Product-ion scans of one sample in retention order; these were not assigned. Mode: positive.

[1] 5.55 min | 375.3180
Mass	norm. int.
107.0111	31
117.1228	16
160.9086	19
230.1295	22
307.1877	999
369.9995	20
375.3189	102

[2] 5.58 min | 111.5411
Mass	norm. int.
56.9656	12
57.9357	23
70.0546	44
70.0587	55
77.0134	15
78.9995	49
79.9972	23
88.0047	955
89.0024	999
97.0100	518
98.0077	443
100.0114	260
106.0152	50
107.0126	22
109.0191	11

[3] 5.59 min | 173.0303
Mass	norm. int.
69.8993	21
71.9299	19
72.9377	19
78.9978	23
80.9932	44
89.9403	38
90.9480	19
97.0079	40
99.0037	303
104.0088	60
107.9508	44
122.0194	999
125.9612	21
130.9666	47
131.9679	56
132.0037	371
145.0353	122
148.9770	59
149.9403	19
149.9805	50
150.0142	984
173.0301	203

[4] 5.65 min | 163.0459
Mass	norm. int.
80.9308	30
80.9456	121
84.9601	31
93.0704	12
98.9561	39
105.0340	24
107.0859	25
116.9664	208
121.9570	59
122.0195	60
122.0719	12
138.0340	68
139.9822	446
140.0299	999
163.0461	564

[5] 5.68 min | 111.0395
Mass	norm. int.
78.9995	26
88.0047	999
97.0100	606
100.0119	51
106.0153	37

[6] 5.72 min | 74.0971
Mass	norm. int.
56.0502	204
57.0342	102
57.0706	14
70.1257	22
74.0970	999

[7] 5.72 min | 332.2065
Mass	norm. int.
217.1896	56
218.8685	63
285.8527	999
286.8593	54
303.8628	80
308.8690	550
308.9008	93

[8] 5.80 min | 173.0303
Mass	norm. int.
71.9298	18
72.9376	25
80.9932	48
89.9403	31
90.9036	17
90.9408	19
90.9482	15
97.0080	29
99.0037	325
104.0087	57
107.9509	44
108.9511	20
122.0194	999
125.9615	26
130.9664	42
131.9686	52
132.0037	388
145.0352	137
148.9769	49
149.9801	64
150.0142	954
173.0299	179

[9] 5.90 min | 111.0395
Mass	norm. int.
57.9356	21
78.9993	49
88.0047	999
97.0100	485
100.0113	71
106.0153	28

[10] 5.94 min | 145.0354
Mass	norm. int.
60.9872	23
62.9298	165
69.9125	19
69.9167	16
71.0498	28
78.9975	65
84.9601	18
97.0080	131
99.0443	58
100.1124	27
103.9559	65
104.0088	34
120.0239	17
121.9664	416
122.0194	999
140.0297	59
145.0352	187

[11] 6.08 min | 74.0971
Mass	norm. int.
56.0503	151
57.0342	80
57.0454	13
57.0706	19
69.6357	31
74.0970	999

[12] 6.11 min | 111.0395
Mass	norm. int.
57.9355	19
78.9993	45
88.0047	999
97.0099	557
100.0111	56
106.0152	25

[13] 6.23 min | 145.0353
Mass	norm. int.
60.9872	33
62.9298	231
71.0499	14
78.9977	61
84.9602	15
97.0080	119
99.0444	76
100.1124	38
103.9559	81
104.0089	49
120.0239	29
121.9663	575
122.0194	999
127.0391	26
140.0298	79
145.0352	206

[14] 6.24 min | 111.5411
Mass	norm. int.
56.9657	15
57.9356	16
59.9310	15
70.0659	14
78.9996	19
79.9972	41
88.0048	999
89.0024	882
97.0100	462
98.0077	514
98.9618	11
100.0112	224
106.0151	37
107.0127	22
109.0196	10

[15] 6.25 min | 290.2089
Mass	norm. int.
56.9655	49
62.9986	50
82.8857	49
121.9648	50
290.2086	999

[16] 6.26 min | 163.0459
Mass	norm. int.
80.9309	49
80.9456	121
81.0707	11
84.9601	44
93.0702	15
95.0855	13
98.9410	17
98.9560	51
105.0337	50
107.0858	23
116.9664	241
117.0703	13
121.9571	99
122.0194	82
123.0796	23
135.0800	12
138.0349	72
139.9823	438
140.0299	999
145.0651	12
154.0182	10
163.0461	616

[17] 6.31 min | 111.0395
Mass	norm. int.
78.9994	53
88.0047	999
97.0099	607
100.0111	80
106.0155	37

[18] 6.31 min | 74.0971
Mass	norm. int.
56.0502	129
57.0342	73
57.0706	16
74.0970	999

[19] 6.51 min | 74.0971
Mass	norm. int.
56.0503	206
57.0343	102
57.0706	12
70.4016	18
74.0970	999

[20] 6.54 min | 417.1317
Mass	norm. int.
57.0706	31
71.0862	32
86.0969	24
104.1076	22
105.0339	29
119.0857	37
120.0892	22
140.9844	116
164.0001	11
168.9794	235
178.9623	33
186.9900	84
191.9950	33
196.9744	999
214.9849	351
219.9902	998
238.0006	222
240.0999	19
261.0165	141
332.1151	221
350.1261	66
373.1417	55

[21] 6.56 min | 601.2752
Mass	norm. int.
57.0706	27
62.9824	605
71.0862	24
104.1071	50
105.0338	55
149.0234	74
175.0348	24
210.9977	65
229.0086	204
252.0243	34
323.1227	999
359.0127	41
555.2558	11

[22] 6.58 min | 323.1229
Mass	norm. int.
62.9825	938
210.9976	116
219.9912	12
323.1225	999

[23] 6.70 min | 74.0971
Mass	norm. int.
56.0502	130
57.0343	68
57.0707	11
70.2500	18
74.0970	999

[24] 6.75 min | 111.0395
Mass	norm. int.
57.9355	11
78.9995	56
84.9461	10
88.0047	999
97.0100	557
100.0111	72
106.0152	29

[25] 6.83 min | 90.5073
Mass	norm. int.
65.0396	48
72.0448	46
72.0814	999

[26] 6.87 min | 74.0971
Mass	norm. int.
56.0502	121
57.0342	58
57.0707	14
69.5489	35
74.0970	999

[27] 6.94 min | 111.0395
Mass	norm. int.
57.9356	20
69.9823	33
78.9993	49
88.0047	999
97.0099	518
100.0112	55
106.0154	35

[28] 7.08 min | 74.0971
Mass	norm. int.
56.0502	103
57.0342	62
57.0706	16
70.3876	11
74.0970	999

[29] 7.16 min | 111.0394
Mass	norm. int.
57.9356	18
78.9994	42
88.0047	999
97.0099	533
98.9617	10
100.0112	65
106.0152	28

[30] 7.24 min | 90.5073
Mass	norm. int.
65.0393	350
70.0656	91
72.0814	999

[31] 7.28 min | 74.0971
Mass	norm. int.
56.0502	102
57.0342	51
57.0706	18
74.0970	999

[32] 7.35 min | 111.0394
Mass	norm. int.
57.9355	11
78.9993	48
88.0047	999
97.0100	542
98.9617	21
100.0121	42
106.0151	19

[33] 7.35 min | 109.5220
Mass	norm. int.
67.0550	30
69.0454	59
71.9409	37
72.9377	53
74.9982	47
77.9994	150
82.0658	12
84.0034	13
86.0070	38
87.0045	999
89.0086	29
90.9482	29
93.0453	13
96.0097	134
98.0140	192
99.0142	13

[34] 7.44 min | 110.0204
Mass	norm. int.
69.0453	66
72.9378	42
74.9983	27
77.9992	114
82.0656	17
87.0045	999
89.0089	10
90.9481	14
93.0451	30
96.0098	108
98.0140	90
99.0136	30
110.0203	124

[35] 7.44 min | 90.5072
Mass	norm. int.
65.0391	188
70.0655	89
72.0813	999

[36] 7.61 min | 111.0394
Mass	norm. int.
57.9355	12
78.9996	34
88.0047	999
97.0099	541
98.9617	12
100.0109	68
106.0150	24

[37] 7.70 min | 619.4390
Mass	norm. int.
86.0969	53
124.9999	22
154.0114	13
159.0747	15
184.0732	145
185.8885	13
200.8347	13
232.9050	15
499.3611	52
619.4370	999

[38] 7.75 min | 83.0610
Mass	norm. int.
56.0502	138
71.2500	139
77.6410	64
83.0609	999

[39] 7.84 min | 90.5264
Mass	norm. int.
53.9622	71
65.0393	271
72.0814	999

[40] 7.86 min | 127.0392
Mass	norm. int.
51.9407	18
53.0393	19
55.0187	66
57.0342	18
59.0612	32
66.9994	17
67.9354	36
71.0498	42
81.0452	31
81.0705	65
84.0815	18
85.0513	26
85.9458	23
99.0447	20
109.0766	23
110.0241	67
127.0392	999

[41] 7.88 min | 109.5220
Mass	norm. int.
65.9929	17
67.0549	44
69.0421	12
69.0453	93
71.9408	43
72.9378	40
74.9982	85
77.9992	116
81.0704	11
82.0656	20
86.0070	60
87.0045	999
89.0089	32
90.9482	18
93.0452	16
96.0098	114
98.0139	184

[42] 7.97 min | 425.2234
Mass	norm. int.
55.9352	999
71.9301	420
72.9376	739
89.9402	98
90.9482	782
105.9355	185
107.9509	86
113.9641	323
113.9764	671
128.9635	216
129.9714	235
131.9870	299
133.9659	252
151.9772	416
155.0025	87
242.0602	71
256.0746	72
309.1497	94
310.1581	192
329.1801	161
342.1497	110
347.1861	95

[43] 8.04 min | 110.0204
Mass	norm. int.
69.0454	73
71.9410	10
72.9377	43
74.9983	31
77.9993	145
82.0657	26
87.0045	999
89.0087	13
90.9477	20
93.0451	13
96.0097	119
98.0138	82
99.0141	37
110.0202	97

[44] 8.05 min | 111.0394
Mass	norm. int.
57.9355	25
78.9993	41
88.0047	999
97.0099	560
100.0110	56
106.0153	32

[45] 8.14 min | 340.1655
Mass	norm. int.
55.0550	110
57.0707	104
60.0817	87
81.0702	89
83.0864	85
118.9802	133
132.9959	155
142.9793	108
143.9823	102
144.9956	173
168.9951	127
173.9927	76
176.9860	82
177.9899	95
188.0079	90
191.0008	175
192.0032	110
214.0160	124
228.0393	105
242.0552	112
338.1483	164
340.1658	999

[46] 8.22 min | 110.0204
Mass	norm. int.
69.0453	74
71.9409	12
72.9378	35
74.9981	13
77.9993	152
87.0045	999
90.9482	12
93.0453	15
96.0098	123
98.0140	81
99.0137	34
110.0203	115

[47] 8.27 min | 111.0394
Mass	norm. int.
57.9355	20
78.9996	27
88.0047	999
97.0099	545
98.9616	20
100.0111	54
106.0150	30

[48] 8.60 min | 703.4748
Mass	norm. int.
55.0550	14
60.0814	18
67.0548	23
86.0970	140
95.0857	23
104.1077	14
124.9999	85
150.1670	15
184.0734	561
232.2930	12
335.2183	245
391.2451	90
428.9059	13
703.4742	999

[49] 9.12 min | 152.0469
Mass	norm. int.
69.9939	16
78.9994	68
88.0047	811
97.0099	380
98.9617	10
100.0145	66
106.0151	12
110.0717	34
111.0205	999
115.9643	296
116.9723	43
120.0258	39
124.0870	22
133.9748	121
138.9801	62
139.9879	25
152.0465	19

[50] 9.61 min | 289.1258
Mass	norm. int.
101.0155	19
124.0870	185
166.0974	194
214.8782	45
289.1250	999

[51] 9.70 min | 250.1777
Mass	norm. int.
96.9751	32
250.1782	999

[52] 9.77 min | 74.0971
Mass	norm. int.
56.0503	112
57.0343	11
57.0706	22
74.0970	999

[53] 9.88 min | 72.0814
Mass	norm. int.
53.0394	12
54.0346	6
55.0186	17
55.0550	294
56.0503	17
57.0581	107
70.0657	9
72.0814	999

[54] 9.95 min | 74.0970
Mass	norm. int.
56.0502	101
57.0344	9
57.0707	17
74.0970	999

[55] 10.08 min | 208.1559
Mass	norm. int.
56.0502	291
59.0611	304
68.0500	220
70.0658	453
83.0609	290
97.0764	398
109.0765	348
110.0716	299
111.0920	219
112.0872	285
122.0715	199
123.0918	227
124.0870	394
125.0824	338
136.0870	197
138.1025	198
149.0810	309
150.1025	563
165.1133	379
166.1089	733
191.1294	374
208.1548	999

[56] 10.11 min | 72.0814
Mass	norm. int.
53.0394	11
54.0346	9
55.0186	24
55.0550	274
56.0502	16
57.0581	111
70.0657	10
72.0814	999

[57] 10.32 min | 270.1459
Mass	norm. int.
70.9457	619
83.0608	175
94.8577	142
147.0665	233
162.1052	153
164.8979	129
184.8885	169
229.1207	223
270.1464	999

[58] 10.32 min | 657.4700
Mass	norm. int.
72.9787	20
253.2567	24
261.1093	127
294.0699	20
522.1011	26
601.4072	288
657.4685	999

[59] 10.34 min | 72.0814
Mass	norm. int.
53.0394	12
54.0346	10
55.0186	26
55.0550	275
56.0502	17
57.0580	108
70.0658	11
72.0814	999

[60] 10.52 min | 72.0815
Mass	norm. int.
53.0394	10
54.0346	7
55.0186	28
55.0550	286
56.0502	19
57.0581	113
70.0658	10
72.0814	999

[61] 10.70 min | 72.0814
Mass	norm. int.
53.0393	9
54.0346	6
55.0186	32
55.0550	264
56.0502	18
57.0580	108
70.0657	9
72.0814	999

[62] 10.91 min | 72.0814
Mass	norm. int.
53.0393	11
54.0346	7
55.0186	34
55.0550	277
56.0502	18
57.0581	112
70.0658	11
72.0814	999

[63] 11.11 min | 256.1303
Mass	norm. int.
57.0707	159
60.0816	88
67.0552	119
81.0453	95
89.0602	157
92.8885	101
93.0447	94
109.0760	97
133.0865	94
134.0708	170
147.0674	113
174.0777	179
175.0985	108
176.0925	105
188.0926	122
202.1082	100
214.1095	176
214.2159	176
215.1033	151
216.1123	92
239.1490	226
256.1337	999

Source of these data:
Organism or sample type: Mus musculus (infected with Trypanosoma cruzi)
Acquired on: Q Exactive
Study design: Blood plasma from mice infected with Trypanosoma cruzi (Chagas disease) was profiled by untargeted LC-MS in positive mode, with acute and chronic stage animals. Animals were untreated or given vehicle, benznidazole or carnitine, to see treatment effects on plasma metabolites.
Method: polar C18, positive mode, Q Exactive
Run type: standard
Material: blood plasma
Extract: methanol (100%)
Dataset: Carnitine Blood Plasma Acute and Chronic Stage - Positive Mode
